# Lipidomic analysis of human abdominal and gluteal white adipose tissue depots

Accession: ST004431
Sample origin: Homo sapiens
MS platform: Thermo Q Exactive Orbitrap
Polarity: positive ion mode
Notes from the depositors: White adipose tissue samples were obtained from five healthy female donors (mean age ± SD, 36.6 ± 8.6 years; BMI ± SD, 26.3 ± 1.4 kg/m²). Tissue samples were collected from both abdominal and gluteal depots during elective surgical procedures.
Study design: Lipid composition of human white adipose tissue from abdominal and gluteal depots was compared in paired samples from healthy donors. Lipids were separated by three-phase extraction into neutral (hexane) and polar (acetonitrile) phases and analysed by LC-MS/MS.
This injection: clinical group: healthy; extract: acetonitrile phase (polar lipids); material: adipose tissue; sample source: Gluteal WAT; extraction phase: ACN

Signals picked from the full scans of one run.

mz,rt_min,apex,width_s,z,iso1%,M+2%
548.3949,4.94,1.8e5,27,3,63,-
813.5751,4.94,1.2e5,43,2,84,-
563.0706,4.94,1.1e5,64,3,98,-
314.3060,4.94,9.3e4,11,-,-,-
835.5880,4.94,8.8e4,19,2,75,-
490.3761,4.94,7.3e4,69,-,-,-
560.8734,4.94,7.3e4,125,-,-,-
641.3980,4.94,7.1e4,88,-,-,-
414.3220,4.94,7.0e4,21,-,-,-
592.7555,4.94,6.4e4,19,-,-,-
341.2331,4.94,6.3e4,19,-,-,-
792.0635,4.98,1.7e5,51,2,49,-
788.6109,4.98,1.5e5,27,-,-,-
356.2797,4.98,9.4e4,27,-,-,-
363.2526,4.98,9.0e4,51,-,-,-
302.1451,4.98,8.9e4,120,-,-,-
510.4378,4.98,8.5e4,19,-,-,-
322.1863,4.98,7.0e4,123,-,-,-
374.0639,4.98,5.7e4,98,-,-,-
830.5544,5.03,2.3e5,11,-,-,-
519.0441,5.03,1.7e5,35,3,95,-
466.4119,5.03,1.0e5,64,-,-,-
340.3945,5.07,4.4e5,72,1,25,-
769.5486,5.07,2.8e5,40,2,77,-
744.5850,5.07,1.7e5,21,-,-,-
533.7197,5.07,1.4e5,72,3,101,-
561.8664,5.07,8.0e4,32,-,-,-
306.2432,5.07,5.5e4,32,-,-,-
747.5356,5.12,4.2e5,51,2,87,-
504.3694,5.12,3.5e5,16,-,-,-
672.5444,5.12,2.1e5,29,-,-,-
408.3098,5.12,2.0e5,43,-,-,-
431.3846,5.12,1.6e5,37,-,-,-
504.7030,5.12,1.1e5,64,-,-,-
458.4218,5.12,9.9e4,16,-,-,-
379.2359,5.16,2.2e5,24,-,-,-
700.5587,5.16,1.9e5,19,-,-,-
447.2232,5.16,9.5e4,24,-,-,-
656.5319,5.21,2.3e5,16,-,-,-
464.8961,5.21,5.4e4,19,-,-,-
317.3056,5.25,1.4e5,40,-,-,-
427.2658,5.25,1.2e5,200,-,-,-
510.3936,5.25,9.6e4,11,-,-,-
395.3896,5.25,7.9e4,19,-,-,-
444.4425,5.25,7.4e4,11,-,-,-
287.1493,5.25,6.2e4,48,-,-,-
439.8169,5.25,6.1e4,24,-,-,-
482.8566,5.30,5.2e4,21,-,-,-
371.1019,5.34,5.1e5,11,-,-,-
565.4055,5.34,3.5e5,24,-,-,-
584.5261,5.34,2.3e5,8,-,-,-
612.5052,5.34,2.0e5,13,-,-,-
324.2176,5.34,1.4e5,428,-,-,-
351.1001,5.34,1.3e5,123,-,-,-
481.8747,5.38,3.5e5,27,2,58,-
520.3630,5.38,1.9e5,11,-,-,-
773.4848,5.38,7.9e4,88,-,-,-
483.3452,5.43,4.8e5,13,-,-,-
568.4788,5.43,2.0e5,13,-,-,-
310.3110,5.43,1.9e5,16,-,-,-
336.2610,5.43,1.6e5,34,3,73,-
641.3978,5.43,1.0e5,168,-,-,-
584.4534,5.47,4.2e5,11,-,-,-
568.4282,5.47,3.9e5,11,-,-,-
598.5060,5.47,2.4e5,11,-,-,-
350.3036,5.52,5.7e5,8,-,-,-
566.4112,5.52,2.8e5,13,-,-,-
441.3367,5.52,1.9e5,8,-,-,-
1124.8276,5.52,1.1e5,51,1,71,-
1006.7684,5.52,8.4e4,37,-,-,-
640.3946,5.56,2.7e5,358,-,-,-
524.4533,5.56,2.2e5,16,-,-,-
375.8449,5.56,7.1e4,253,-,-,-
422.3273,5.60,5.3e5,72,-,-,-
454.2936,5.60,3.5e5,82,1,31,-
412.4159,5.60,1.8e5,16,-,-,-
1080.8007,5.60,1.4e5,58,1,55,-
356.3532,5.60,8.0e4,16,-,-,-
480.3698,5.60,7.8e4,19,-,-,-
583.3787,5.65,3.7e5,361,1,27,-
480.4273,5.65,2.4e5,13,-,-,-
317.8862,5.65,1.2e5,347,-,-,-
261.1491,5.65,1.1e5,42,-,-,-
371.1635,5.69,4.5e5,13,-,-,-
840.6577,5.69,4.4e5,13,-,-,-
790.5606,5.69,4.3e5,13,1,53,-
343.1322,5.69,3.2e5,13,-,-,-
788.5445,5.69,2.9e5,19,-,-,-
425.1354,5.69,2.6e5,13,-,-,-
379.2359,5.69,2.6e5,8,-,-,-
385.1791,5.69,2.2e5,13,-,-,-
481.2557,5.69,2.0e5,11,-,-,-
379.9175,5.69,2.0e5,315,-,-,-
1036.7741,5.69,1.9e5,48,1,59,-
515.8932,5.69,1.8e5,286,-,-,-
688.4999,5.69,1.4e5,11,-,-,-
365.2784,5.69,1.3e5,16,-,-,-
518.4066,5.69,1.1e5,64,-,-,-
311.9298,5.69,1.0e5,336,-,-,-
493.1234,5.69,9.8e4,344,-,-,-
272.9451,5.69,9.7e4,363,-,-,-
817.5752,5.69,8.9e4,307,-,-,-
521.8502,5.69,7.7e4,13,-,-,-
301.2938,5.69,7.5e4,139,-,-,-
257.1906,5.69,7.3e4,13,-,-,-
490.8708,5.69,7.0e4,224,-,-,-
682.5988,5.69,6.6e4,27,-,-,-
266.1733,5.74,3.9e5,13,-,-,-
992.7474,5.74,2.5e5,42,1,52,-
670.5636,5.74,2.0e5,11,-,-,-
439.1516,5.74,1.7e5,13,-,-,-
363.2289,5.74,1.3e5,323,-,-,-
474.3802,5.74,1.3e5,119,-,-,-
573.8512,5.74,1.0e5,283,-,-,-
405.3011,5.74,8.7e4,27,-,-,-
507.1393,5.74,7.7e4,229,-,-,-
259.1333,5.74,7.6e4,13,-,-,-
257.1001,5.74,7.6e4,13,-,-,-
289.2744,5.74,6.4e4,32,-,-,-
259.1910,5.78,4.2e5,13,-,-,-
402.3587,5.78,4.2e5,13,-,-,-
767.3892,5.78,3.4e5,82,1,46,-
450.3589,5.78,2.4e5,61,1,45,-
436.4003,5.78,2.1e5,13,-,-,-
290.8672,5.78,1.3e5,350,-,-,-
659.2890,5.78,1.3e5,19,-,-,-
430.3902,5.78,1.3e5,13,-,-,-
288.2539,5.78,1.0e5,884,-,-,-
427.6000,5.78,9.2e4,259,-,-,-
567.3659,5.78,7.1e4,189,-,-,-
378.9014,5.78,6.4e4,216,-,-,-
527.5159,5.83,5.3e5,8,-,-,-
948.7211,5.83,2.7e5,50,1,58,-
640.8961,5.83,2.3e5,336,-,-,-
526.8659,5.83,8.0e4,19,-,-,-
823.6052,5.87,5.0e5,13,1,57,-
412.3067,5.87,4.5e5,19,2,41,-
904.6951,5.87,3.9e5,48,1,46,-
342.3374,5.87,2.4e5,16,-,-,-
521.3816,5.87,1.5e5,19,-,-,-
448.3363,5.87,1.1e5,13,-,-,-
561.8664,5.87,9.8e4,229,-,-,-
519.3602,5.87,8.5e4,42,-,-,-
461.3645,5.91,4.6e5,53,2,44,-
829.6182,5.91,2.5e5,19,1,52,-
389.2550,5.91,1.8e5,170,3,77,-
824.6631,5.91,1.5e5,24,1,60,-
392.3742,5.91,1.5e5,48,-,-,-
482.2889,5.91,1.2e5,58,-,-,-
375.3476,5.91,8.7e4,45,-,-,-
560.8736,5.91,8.1e4,208,-,-,-
860.6687,5.96,4.0e5,53,1,50,-
298.3112,5.96,2.4e5,13,-,-,-
479.3739,5.96,1.2e5,11,-,-,-
513.3889,5.96,8.1e4,24,-,-,-
461.8309,5.96,5.8e4,29,-,-,-
397.3198,6.00,3.0e5,11,2,54,-
837.6584,6.00,2.3e5,21,1,60,-
435.3463,6.00,1.8e5,11,-,-,-
470.3496,6.00,1.5e5,16,-,-,-
561.3652,6.00,1.2e5,323,-,-,-
490.3464,6.00,9.7e4,53,-,-,-
485.3612,6.00,7.0e4,16,-,-,-
816.6423,6.05,4.3e5,53,1,45,13
463.3794,6.05,1.7e5,16,-,-,-
553.8964,6.09,2.2e5,21,2,62,-
772.6162,6.13,4.0e5,50,1,42,-
257.1370,6.13,5.9e4,32,-,-,-
481.2854,6.18,4.4e5,42,-,-,-
538.1462,6.18,3.0e5,19,1,42,30
351.1002,6.18,1.4e5,69,-,-,-
497.2594,6.18,1.3e5,37,-,-,-
521.1199,6.18,8.2e4,13,-,-,-
831.5766,6.18,6.1e4,21,-,-,-
308.2802,6.18,5.2e4,27,-,-,-
728.5896,6.22,4.1e5,45,1,39,-
499.3057,6.27,8.4e4,64,-,-,-
298.2464,6.27,5.3e4,40,-,-,-
626.5374,6.27,5.3e4,13,-,-,-
457.2726,6.31,4.4e5,58,1,31,-
707.5951,6.31,3.5e5,11,1,38,-
454.4630,6.31,8.6e4,24,-,-,-
395.2891,6.31,5.9e4,40,-,-,-
437.4364,6.31,5.8e4,13,-,-,-
686.5222,6.36,4.0e5,11,-,-,-
684.5636,6.36,3.9e5,45,1,39,-
747.3639,6.36,9.8e4,43,-,-,-
860.5977,6.36,7.3e4,195,-,-,-
773.4813,6.36,6.2e4,19,-,-,-
356.3895,6.36,5.4e4,24,-,-,-
731.3896,6.40,2.8e5,43,1,41,37
557.3467,6.40,6.8e4,16,-,-,-
546.4380,6.40,6.5e4,21,-,-,-
801.5543,6.45,4.9e5,11,-,-,-
822.4837,6.45,4.8e5,11,-,-,-
640.5370,6.45,3.6e5,43,1,37,-
749.4002,6.45,2.3e5,24,1,43,-
726.4344,6.45,1.3e5,35,1,52,-
804.5028,6.45,1.1e5,66,-,-,-
561.4243,6.45,1.0e5,72,-,-,-
